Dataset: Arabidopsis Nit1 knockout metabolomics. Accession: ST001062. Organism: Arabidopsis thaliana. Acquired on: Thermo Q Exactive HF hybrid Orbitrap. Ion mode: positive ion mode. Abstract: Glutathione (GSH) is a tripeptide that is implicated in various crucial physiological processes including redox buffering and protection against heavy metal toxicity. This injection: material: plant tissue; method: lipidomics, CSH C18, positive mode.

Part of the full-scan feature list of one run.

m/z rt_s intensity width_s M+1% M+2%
611.556 358 4.7e5 4 - -
847.552 358 4.3e5 4 39 -
596.526 359 2.2e6 4 40 -
891.528 359 7.3e5 4 63 -
762.602 360 2.4e6 4 48 12
601.481 360 8.0e5 3 52 -
475.430 360 4.4e5 4 42 -
214.102 361 1.2e6 16 - -
187.062 361 9.2e5 34 - -
766.653 361 5.3e5 4 48 -
301.141 362 4.4e6 6 17 4
768.578 362 3.0e6 3 45 13
413.267 362 1.0e6 6 29 -
925.536 362 7.8e5 4 89 35
812.695 362 5.5e5 5 - -
341.306 362 4.4e5 5 16 -
324.217 362 1.8e6 14 20 -
903.564 362 1.8e6 3 68 21
812.578 362 7.0e5 3 41 -
436.343 362 5.4e5 12 35 -
787.602 362 4.6e5 3 - -
782.646 363 1.4e6 7 56 -
214.074 364 5.3e5 8 - -
214.080 364 1.6e6 39 - -
810.599 365 2.2e6 3 50 10
767.634 365 2.1e6 3 50 18
156.113 365 9.8e5 34 - -
596.509 365 8.2e5 2 36 -
622.541 365 5.7e5 2 41 -
811.672 365 5.4e5 7 - -
197.402 365 4.5e5 3 - -
654.604 365 4.8e6 2 44 9
366.264 365 1.4e6 13 - -
969.649 365 1.4e6 3 62 16
300.145 365 1.3e6 44 - -
852.648 365 1.2e6 3 65 -
478.390 365 9.4e5 7 - -
197.151 365 9.2e5 2 - -
350.255 365 8.0e5 35 - -
758.570 365 7.6e5 4 54 -
258.098 365 7.4e5 34 - -
909.239 365 7.1e5 3 - -
696.615 365 6.9e5 3 42 -
996.717 365 6.5e5 2 73 71
187.058 365 6.4e5 15 - -
563.519 365 6.0e5 2 34 -
197.157 365 5.8e5 2 - -
765.618 365 5.7e5 5 - -
210.664 365 5.5e5 5 - -
964.695 365 5.2e5 3 45 -
341.305 365 5.0e5 3 - -
1001.670 365 4.7e5 3 72 -
911.239 365 4.6e5 3 52 -
880.629 365 4.3e5 5 62 -
200.074 366 7.6e5 42 - -
800.625 367 4.7e6 4 48 16
814.633 367 2.8e6 4 56 -
188.055 367 5.9e5 32 - -
337.274 367 4.2e5 4 - -
907.534 367 2.7e6 3 56 23
281.165 367 7.1e5 17 - -
191.071 367 4.8e5 2 - -
856.607 367 8.5e5 3 60 -
891.528 367 7.6e5 3 - -
209.081 367 5.2e5 2 - -
908.238 369 7.4e5 4 92 93
893.626 370 3.6e6 5 - -
899.555 370 8.0e5 5 - -
224.139 370 4.6e5 6 - -
894.680 371 9.5e5 4 - -
304.214 372 6.0e5 5 - -
834.532 372 5.7e5 5 - -
861.772 372 6.1e5 4 - -
862.722 372 4.8e5 4 - -
980.648 373 4.7e6 5 78 43
223.632 373 4.7e6 5 16 -
223.389 373 4.1e6 5 38 -
720.554 373 3.6e6 5 37 16
223.639 373 2.9e6 5 - -
994.665 373 2.7e6 5 85 41
684.204 373 1.1e6 3 59 48
1008.681 373 1.1e6 5 82 62
751.552 373 7.4e5 3 - -
223.130 373 6.1e5 4 - -
615.246 373 5.7e5 5 31 -
622.541 373 5.6e5 4 - -
878.522 373 5.4e5 5 - -
909.528 373 5.3e5 3 - -
835.535 373 5.2e5 3 - -
937.532 373 5.1e5 4 93 -
748.661 373 3.8e6 4 55 14
916.527 373 2.6e6 5 57 -
838.658 373 2.0e6 3 54 -
552.433 373 1.4e6 7 48 -
522.598 373 1.2e6 3 - -
568.428 373 1.0e6 3 29 -
886.249 373 6.7e5 3 - -
1089.711 373 6.6e5 4 97 -
900.928 373 6.5e5 3 - -
953.601 373 6.3e5 6 - -
584.526 373 6.2e5 4 - -
1088.706 373 5.5e5 3 - -
567.420 373 4.8e5 1 - -
209.081 374 7.1e5 2 - -
688.572 374 4.9e5 4 - -
915.526 375 3.6e6 9 - -
870.622 375 1.4e6 5 71 -
304.210 375 5.1e5 6 - -
214.101 375 1.1e6 4 - -
918.528 375 6.1e5 4 - -
782.645 375 5.6e5 2 - -
896.673 375 5.3e5 3 48 -
448.841 376 4.5e5 3 53 -
748.616 376 4.4e5 3 - -
543.493 376 1.4e6 4 48 -
746.571 376 1.1e6 4 37 -
810.602 376 1.0e6 4 57 -
826.677 376 9.2e5 4 74 -
766.651 376 8.6e5 3 49 -
866.589 376 7.7e5 4 45 -
203.180 376 7.4e5 4 - -
939.547 376 7.1e5 6 63 38
217.195 376 7.0e5 4 - -
407.368 376 4.9e5 4 - -
714.656 376 4.7e5 4 42 -
353.321 376 4.6e5 4 - -
801.664 376 4.5e5 4 - -
271.242 376 4.3e5 7 - -
285.258 376 4.3e5 3 - -
151.076 376 4.3e5 3 - -
760.699 377 1.1e6 3 58 17
413.267 377 4.4e5 4 20 -
848.660 377 5.2e5 3 73 -
737.622 378 4.1e6 7 52 16
907.535 378 1.5e6 3 64 25
800.661 378 6.2e5 4 - -
759.677 378 5.0e5 4 - -
789.617 378 2.2e6 5 59 21
593.515 379 1.9e6 4 46 6
613.550 379 1.8e6 4 - -
338.277 379 9.0e5 4 - -
263.237 379 7.4e5 3 - -
666.603 379 4.3e5 4 50 -
141.001 379 3.9e6 23 - -
337.274 380 4.2e6 4 - -
638.573 380 3.9e6 5 38 11
152.632 380 1.4e6 4 - -
152.636 380 9.6e5 3 - -
683.484 380 7.6e5 4 43 -
577.510 380 7.3e5 3 - -
152.883 380 6.0e5 3 - -
782.646 380 5.1e5 5 48 -
631.471 380 2.0e6 5 42 -
867.543 380 1.4e6 3 69 23
673.456 380 7.2e5 4 38 37
753.619 380 4.8e5 6 - -
153.871 380 4.3e5 5 - -
931.595 381 6.5e5 4 63 -
413.267 382 9.4e5 5 33 -
301.141 383 4.5e6 6 14 -
856.689 383 1.4e6 6 - -
664.589 383 4.5e5 3 41 -
214.102 384 1.3e6 11 - -
214.074 384 6.6e5 20 - -
279.153 385 5.4e5 4 - -
852.655 385 2.7e6 3 57 17
794.568 385 2.4e6 3 49 11
830.673 385 2.0e6 3 63 17
878.670 385 1.8e6 4 56 18
866.665 385 1.0e6 3 49 8
857.692 385 8.6e5 6 - -
798.602 385 6.3e5 3 58 -
816.550 385 6.1e5 4 60 -
887.568 385 5.3e5 2 - -
769.487 385 4.7e5 5 46 -
442.405 385 2.7e6 3 36 -
840.649 385 2.3e6 3 57 13
748.661 385 2.0e6 3 50 14
892.609 385 1.1e6 3 56 -
753.618 385 6.2e5 3 73 -
407.368 385 4.8e5 5 38 -
663.454 385 4.8e5 13 - -
914.589 385 4.5e5 2 38 -
545.509 387 3.4e6 4 37 7
871.626 387 2.7e6 5 32 -
891.565 387 1.5e6 3 - -
980.649 387 6.4e5 6 71 43
339.305 387 4.5e5 4 - -
565.568 387 4.4e5 5 - -
552.515 388 3.7e6 4 43 10
223.382 388 7.4e5 4 35 -
223.632 388 5.9e5 4 - -
662.572 388 5.0e5 5 53 -
1000.737 388 4.9e5 4 66 -
223.389 388 4.7e5 4 37 -
892.535 389 4.1e6 5 - -
862.618 391 9.3e5 5 62 24
619.530 391 5.4e5 2 38 -
568.428 391 3.5e6 5 - -
880.631 391 1.1e6 4 55 25
854.665 391 7.7e5 4 55 -
664.589 391 4.6e5 2 42 -
781.582 392 7.2e5 4 51 -
141.001 393 4.2e6 6 - -
165.128 394 3.5e6 4 14 -
696.591 394 1.3e6 4 58 17
413.267 394 1.3e6 10 25 -
730.651 394 1.2e6 3 - -
858.623 394 9.1e5 6 51 16
701.549 394 6.7e5 3 54 -
980.798 394 5.6e5 4 77 -
571.443 394 4.6e5 7 - -
679.619 394 4.0e6 4 - -
737.622 394 2.1e6 4 56 19
679.432 394 1.7e6 3 42 11
163.133 394 1.5e6 2 - -
782.646 394 7.3e5 5 64 -
805.613 394 6.3e5 4 58 -
617.603 394 5.4e5 3 52 -
787.601 394 4.3e5 5 - -
1029.702 395 5.3e5 5 - -
569.435 396 4.7e6 8 47 -
824.617 396 2.2e6 4 55 15
748.661 396 1.8e6 3 52 14
846.600 396 6.2e5 4 58 -
868.643 396 5.4e5 4 53 -
702.602 396 4.2e6 4 46 12
654.604 396 3.8e6 4 46 10
848.660 396 2.4e6 4 58 15
826.678 396 1.8e6 4 54 19
800.658 396 1.7e6 6 60 -
363.269 396 1.6e6 3 30 -
807.594 396 8.4e5 3 45 -
350.255 396 8.1e5 62 - -
753.618 396 8.0e5 3 72 19
209.081 396 7.8e5 7 - -
983.260 396 7.3e5 3 - -
410.779 396 7.2e5 4 45 -
434.826 396 6.6e5 4 54 -
676.586 397 2.1e6 6 44 11
820.585 397 1.4e6 4 52 -
562.536 397 1.9e6 4 38 10
842.566 397 4.5e5 4 57 -
214.099 398 1.0e6 3 - -
822.644 398 9.2e5 4 54 10
731.655 398 6.9e5 7 - -
285.258 398 5.8e5 4 - -
695.614 398 1.8e6 5 55 -
580.546 398 9.6e5 8 50 -
585.502 398 9.5e5 4 45 -
327.305 398 9.5e5 5 - -
735.607 398 7.2e5 4 62 -
635.614 398 4.7e5 3 41 -
807.631 399 4.9e5 3 62 -
624.557 399 1.8e6 3 45 7
629.513 399 1.1e6 3 37 12
936.772 400 5.5e5 4 77 33
812.694 401 2.5e6 4 56 18
788.609 401 9.1e5 4 - -
339.305 401 8.0e5 7 - -
489.374 401 7.4e5 4 42 -
531.421 401 7.2e5 4 46 -
847.575 401 5.9e5 3 - -
395.368 401 5.6e5 5 32 -
748.616 401 5.3e5 5 - -
463.358 401 4.8e5 4 38 -
767.633 401 3.5e6 4 69 18
766.653 401 2.8e6 4 - -
191.107 401 2.3e6 4 15 -
805.590 401 1.7e6 4 51 -
811.673 401 1.4e6 5 - -
982.259 401 1.1e6 3 85 95
407.368 401 9.9e5 4 33 -
599.483 401 9.3e5 4 47 -
475.431 401 9.1e5 4 32 -
667.546 401 8.0e5 4 59 -
557.436 401 7.7e5 4 - -
151.076 401 7.2e5 5 - -
271.242 401 5.8e5 6 - -
421.310 401 5.1e5 4 32 -
1030.705 401 4.9e5 3 - -
217.195 401 4.5e5 6 - -
196.162 401 4.3e5 6 - -
679.619 402 3.4e6 4 - -
892.686 402 3.2e6 4 55 16
205.123 402 6.6e5 5 11 -
480.514 402 5.7e5 4 47 -
1029.702 402 5.3e5 3 - -
1024.748 402 4.4e5 3 45 -
812.618 403 2.4e6 4 57 22
697.629 403 1.2e6 8 - -
708.651 403 8.8e5 5 49 -
816.649 403 7.8e5 5 50 -
692.599 403 5.6e5 3 57 -
367.268 403 4.5e5 44 - -
475.415 404 4.1e6 4 37 7
137.123 404 6.1e5 4 - -
576.536 404 2.0e6 5 35 9
419.352 404 1.8e6 4 25 -
531.478 404 1.4e6 4 39 -
165.128 404 5.3e5 4 - -
786.603 405 5.0e5 4 58 -
886.692 405 4.9e5 3 - -
211.168 405 4.9e5 4 - -
553.461 405 4.7e5 4 - -
882.644 405 4.6e5 6 - -
425.802 405 4.6e5 4 42 -
730.651 405 4.9e5 4 - -
586.541 406 2.3e6 3 41 -
236.168 406 2.1e6 58 - -
698.631 406 1.7e6 5 47 -
847.698 406 1.7e6 4 22 -
551.504 406 1.6e6 3 36 -
891.541 406 1.2e6 3 46 -
478.390 406 1.0e6 39 35 -
191.071 406 9.7e5 3 - -
695.614 406 9.4e5 4 57 -
258.098 406 7.4e5 61 - -
848.581 406 6.9e5 3 - -
934.657 406 5.6e5 7 53 -
769.487 406 5.6e5 8 - -
959.663 406 5.6e5 3 52 -
720.612 406 5.2e5 3 46 -
664.604 406 4.7e5 2 56 -
850.596 406 4.4e5 4 43 -
591.497 406 2.6e6 4 34 9
132.138 406 4.6e5 50 - -
163.133 408 1.8e6 27 - -
751.639 409 1.2e6 3 50 10
786.676 409 9.6e5 3 71 16
892.745 409 8.9e5 3 42 -
791.632 409 8.7e5 3 54 -
693.565 410 2.0e6 4 35 11
829.656 410 6.0e5 3 73 29
753.616 410 5.1e5 3 58 -
129.102 410 4.8e5 60 - -
412.288 410 4.5e5 7 35 -
617.512 410 4.7e6 4 47 9
748.661 410 1.3e6 4 - -
863.696 410 1.0e6 4 65 14
552.433 410 1.0e6 4 - -
688.609 410 9.4e5 5 46 -
869.683 410 7.3e5 5 - -
577.519 410 5.4e5 4 43 -
800.657 410 5.1e5 3 51 -
858.741 410 4.5e5 4 78 20
917.606 410 4.4e5 6 - -
313.274 410 4.4e5 4 - -
653.572 410 4.3e5 2 43 -
894.620 411 2.3e6 6 52 17
749.624 411 1.1e6 4 57 -
749.665 411 7.3e5 4 - -
767.633 411 4.5e5 4 51 -
842.665 412 2.5e6 3 56 -
784.661 412 1.2e6 5 63 -
916.603 412 7.4e5 6 - -
1023.700 412 5.1e5 4 - -
214.102 413 1.4e6 16 - -
732.667 413 2.1e6 4 61 15
664.625 413 2.0e6 4 47 13
686.607 413 1.0e6 4 46 -
191.107 413 9.8e5 4 - -
679.619 413 7.9e5 4 59 22
714.656 413 7.5e5 4 46 -
638.609 414 1.6e6 3 52 10
424.794 414 1.5e6 6 52 -
737.622 414 1.1e6 3 60 17
660.591 414 1.1e6 3 39 -
848.582 414 1.0e6 4 55 -
617.603 414 6.7e5 4 55 -
857.628 415 9.3e5 5 63 -
852.675 415 8.0e5 5 57 -
214.101 416 1.3e6 3 - -
682.636 416 6.2e5 4 - -
850.676 417 1.5e6 5 56 -
828.693 417 1.1e6 4 63 13
848.720 417 7.4e5 3 56 16
870.563 417 7.2e5 7 - -
656.620 417 6.5e5 4 48 -
279.153 417 6.2e5 4 14 -
690.602 417 5.6e5 2 37 -
668.620 417 5.3e5 6 47 -
812.617 417 4.8e5 4 50 -
678.602 417 4.7e5 4 - -
888.573 418 6.0e5 4 49 -
901.549 419 2.0e6 4 60 29
324.217 419 1.8e6 30 - -
887.569 419 1.1e6 4 - -
411.786 419 9.4e5 4 - -
659.502 419 8.3e5 3 - -
822.565 419 6.2e5 5 - -
666.606 419 6.0e5 4 49 -
923.531 419 5.9e5 4 51 22
341.306 419 5.4e5 4 - -
603.534 419 5.3e5 3 - -
695.614 419 4.7e5 3 - -
337.274 419 4.3e5 3 - -
214.102 419 1.0e6 8 - -
242.121 420 7.8e5 61 - -
413.267 420 1.8e6 10 26 -
